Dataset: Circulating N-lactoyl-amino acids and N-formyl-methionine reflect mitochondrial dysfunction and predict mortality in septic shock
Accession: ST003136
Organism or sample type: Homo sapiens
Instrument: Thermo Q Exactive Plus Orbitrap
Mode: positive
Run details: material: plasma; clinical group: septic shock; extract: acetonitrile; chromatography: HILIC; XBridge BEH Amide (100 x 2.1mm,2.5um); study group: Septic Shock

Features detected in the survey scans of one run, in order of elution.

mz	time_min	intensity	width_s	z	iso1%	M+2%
569.221	5.38	1.5e6	5	-	-	-
129.066	5.38	1.2e6	5	-	-	-
528.197	5.38	3.5e5	4	-	-	-
185.999	5.38	2.3e5	5	-	-	-
200.128	5.38	1.6e5	4	-	-	-
176.128	5.38	9.3e4	5	-	-	-
521.122	5.40	8.1e5	4	-	-	-
181.037	5.40	3.6e5	5	-	-	-
476.744	5.40	2.4e5	4	-	-	-
204.042	5.40	2.0e5	5	-	-	-
199.084	5.40	2.0e5	5	-	-	-
370.754	5.40	1.8e5	5	-	-	-
753.034	5.42	1.2e6	4	-	-	-
156.042	5.42	1.2e6	14	-	-	-
699.082	5.42	3.6e5	4	-	-	-
267.111	5.42	3.4e5	14	-	-	-
414.744	5.42	2.3e5	6	-	-	-
200.068	5.42	1.5e5	5	-	-	-
198.053	5.42	1.5e5	6	-	-	-
191.982	5.42	1.2e5	6	-	-	-
258.879	5.42	9.2e4	4	-	-	-
256.982	5.44	8.4e5	6	-	-	-
570.761	5.44	4.4e5	7	-	-	-
166.951	5.44	4.4e5	8	-	-	-
412.765	5.44	4.2e5	8	-	-	-
263.003	5.44	4.1e5	6	-	-	-
376.806	5.44	4.0e5	14	-	-	-
84.911	5.44	3.7e5	16	-	-	-
356.855	5.44	3.0e5	13	-	-	-
670.739	5.44	2.8e5	12	-	-	-
632.759	5.44	2.7e5	14	-	-	-
430.794	5.44	2.5e5	6	-	-	-
169.961	5.44	2.3e5	7	-	-	-
572.741	5.44	2.0e5	14	-	-	-
510.741	5.44	1.9e5	6	-	-	-
476.763	5.44	1.9e5	5	-	-	-
572.761	5.44	1.9e5	12	-	-	-
232.074	5.44	1.4e5	5	-	-	-
634.761	5.44	1.3e5	5	-	-	-
374.809	5.46	1.1e6	14	-	-	-
472.786	5.46	9.8e5	7	-	-	-
122.925	5.46	9.5e5	13	-	-	-
584.815	5.46	7.2e5	7	-	-	-
806.985	5.46	6.8e5	5	1	23	44
630.781	5.46	6.8e5	14	-	-	-
276.850	5.46	6.5e5	14	-	-	-
112.896	5.46	5.3e5	14	-	-	-
474.784	5.46	4.5e5	14	-	-	-
668.736	5.46	4.4e5	6	-	-	-
428.795	5.46	4.4e5	14	-	-	-
294.880	5.46	4.2e5	12	-	-	-
608.718	5.46	4.2e5	6	-	-	-
274.910	5.46	4.1e5	15	-	-	-
766.713	5.46	4.0e5	7	-	-	-
532.806	5.46	3.8e5	14	-	-	-
632.783	5.46	3.7e5	13	-	-	-
687.727	5.46	3.3e5	9	-	-	-
615.028	5.46	2.9e5	5	-	-	-
214.084	5.46	2.6e5	5	-	-	-
904.646	5.46	2.6e5	5	-	-	-
416.895	5.46	2.4e5	13	-	-	-
624.749	5.46	2.4e5	12	-	-	-
320.877	5.46	2.3e5	10	-	-	-
768.715	5.46	2.2e5	10	-	-	-
670.759	5.46	2.2e5	8	-	-	-
638.736	5.46	2.0e5	5	-	-	-
806.654	5.46	2.0e5	5	-	-	-
534.805	5.46	1.9e5	13	-	-	-
588.751	5.46	1.8e5	5	-	-	-
768.694	5.46	1.8e5	5	-	-	-
514.833	5.46	1.5e5	8	-	-	-
866.691	5.46	1.5e5	5	-	-	-
315.879	5.46	1.3e5	5	-	-	-
123.920	5.46	1.3e5	6	-	-	-
308.850	5.46	1.1e5	10	-	-	-
628.803	5.48	1.5e6	12	1	11	54
762.958	5.48	1.4e6	5	-	-	-
486.837	5.48	1.3e6	10	1	11	39
764.737	5.48	1.3e6	6	1	30	49
185.939	5.48	1.2e6	5	-	-	-
180.872	5.48	1.2e6	15	-	-	-
532.845	5.48	1.2e6	7	1	10	-
862.714	5.48	1.0e6	5	1	26	60
414.897	5.48	9.5e5	10	-	-	-
110.027	5.48	8.7e5	6	-	-	-
570.782	5.48	8.6e5	10	-	-	-
318.879	5.48	8.1e5	9	-	-	-
822.779	5.48	8.1e5	6	-	-	-
434.867	5.48	8.1e5	9	-	-	-
630.823	5.48	6.7e5	6	-	-	-
824.778	5.48	6.4e5	5	-	-	-
388.861	5.48	6.0e5	10	-	-	-
220.902	5.48	5.4e5	12	-	-	-
960.691	5.48	5.0e5	5	-	-	-
804.672	5.48	4.7e5	7	-	-	-
283.916	5.48	4.6e5	5	-	-	-
376.825	5.48	4.0e5	13	-	-	-
618.770	5.48	3.7e5	7	-	-	-
728.801	5.48	3.6e5	6	-	-	-
920.757	5.48	3.1e5	5	-	-	-
586.813	5.48	3.0e5	9	-	-	-
716.746	5.48	2.9e5	5	-	-	-
706.695	5.48	2.8e5	8	-	-	-
474.802	5.48	2.8e5	7	-	-	-
736.712	5.48	2.5e5	5	-	-	-
138.932	5.48	2.4e5	5	-	-	-
526.772	5.48	2.4e5	13	-	-	-
416.855	5.48	2.3e5	5	-	-	-
922.755	5.48	2.3e5	5	-	-	-
454.832	5.48	1.8e5	14	-	-	-
514.872	5.48	1.8e5	5	-	-	-
826.776	5.48	1.7e5	6	-	-	-
236.903	5.48	1.7e5	10	-	-	-
390.859	5.48	1.6e5	12	-	-	-
572.780	5.48	1.6e5	10	-	-	-
83.222	5.48	1.5e5	10	-	-	-
708.694	5.48	1.3e5	6	-	-	-
182.888	5.48	1.1e5	10	-	-	-
276.868	5.48	1.0e5	7	-	-	-
764.958	5.50	6.3e5	5	-	-	-
194.905	5.50	5.8e5	13	-	-	-
77.927	5.50	5.7e5	12	-	-	-
403.931	5.50	3.9e5	5	-	-	-
121.923	5.50	3.7e5	14	-	-	-
245.933	5.50	3.2e5	5	-	-	-
432.851	5.50	3.1e5	13	-	-	-
962.677	5.50	2.5e5	9	-	-	-
571.001	5.50	2.4e5	5	-	-	-
854.815	5.50	1.6e5	5	-	-	-
114.893	5.50	1.6e5	14	-	-	-
434.849	5.50	1.5e5	13	-	-	-
222.900	5.50	1.4e5	10	-	-	-
124.923	5.50	1.2e5	16	-	-	-
557.875	5.52	1.0e6	6	-	-	-
265.942	5.52	1.0e6	6	-	-	-
690.898	5.52	9.4e5	5	-	-	-
319.910	5.52	9.2e5	6	-	-	-
464.906	5.52	8.8e5	6	-	-	-
655.852	5.52	8.7e5	6	-	-	-
599.041	5.52	7.4e5	5	-	-	-
86.060	5.52	5.8e5	6	-	-	-
502.843	5.52	5.7e5	5	-	-	-
305.954	5.52	5.6e5	5	-	-	-
559.873	5.52	5.4e5	5	-	-	-
209.975	5.52	4.9e5	6	-	-	-
692.899	5.52	4.8e5	5	-	-	-
698.796	5.52	4.5e5	5	-	-	-
756.838	5.52	4.3e5	5	-	-	-
136.949	5.52	4.2e5	12	-	-	-
657.852	5.52	4.0e5	6	-	-	-
136.922	5.52	3.9e5	12	-	-	-
796.774	5.52	3.3e5	5	-	-	-
368.926	5.52	3.3e5	5	-	-	-
136.957	5.52	2.9e5	9	-	-	-
138.933	5.52	2.6e5	12	-	-	-
499.832	5.52	2.5e5	5	-	-	-
109.917	5.52	2.4e5	14	-	-	-
564.881	5.52	2.1e5	5	-	-	-
753.828	5.52	1.9e5	5	-	-	-
695.785	5.52	1.7e5	5	-	-	-
894.750	5.52	1.5e5	5	-	-	-
365.916	5.52	1.2e5	5	-	-	-
121.916	5.52	1.1e5	8	-	-	-
224.943	5.54	1.4e6	5	-	-	-
404.866	5.54	1.3e6	6	-	-	-
459.898	5.54	1.1e6	6	-	-	-
592.921	5.54	1.0e6	5	-	-	-
524.976	5.54	9.4e5	5	-	-	-
687.888	5.54	8.3e5	5	-	-	-
589.911	5.54	8.0e5	5	-	-	-
306.889	5.54	7.3e5	5	-	-	-
494.944	5.54	6.6e5	5	-	-	-
324.918	5.54	6.4e5	5	-	-	-
491.934	5.54	6.3e5	5	-	-	-
366.911	5.54	6.0e5	5	-	-	-
398.965	5.54	5.4e5	5	-	-	-
401.856	5.54	5.3e5	5	-	-	-
221.933	5.54	5.3e5	6	-	-	-
406.864	5.54	4.7e5	7	-	-	-
389.043	5.54	4.5e5	3	-	-	-
622.954	5.54	4.3e5	5	-	-	-
562.863	5.54	4.3e5	6	-	-	-
461.896	5.54	3.5e5	6	-	-	-
660.839	5.54	3.4e5	5	-	-	-
591.909	5.54	3.4e5	5	-	-	-
420.897	5.54	3.1e5	5	-	-	-
464.887	5.54	2.9e5	5	-	-	-
600.820	5.54	2.9e5	5	-	-	-
303.879	5.54	2.8e5	5	-	-	-
321.908	5.54	2.7e5	5	-	-	-
518.874	5.54	2.6e5	5	-	-	-
362.855	5.54	2.6e5	5	-	-	-
504.841	5.54	2.4e5	5	-	-	-
406.845	5.54	2.4e5	5	-	-	-
308.887	5.54	2.2e5	5	-	-	-
403.853	5.54	1.9e5	5	-	-	-
363.901	5.54	1.8e5	5	-	-	-
662.817	5.54	1.8e5	6	-	-	-
564.862	5.54	1.8e5	5	-	-	-
86.909	5.54	1.7e5	15	-	-	-
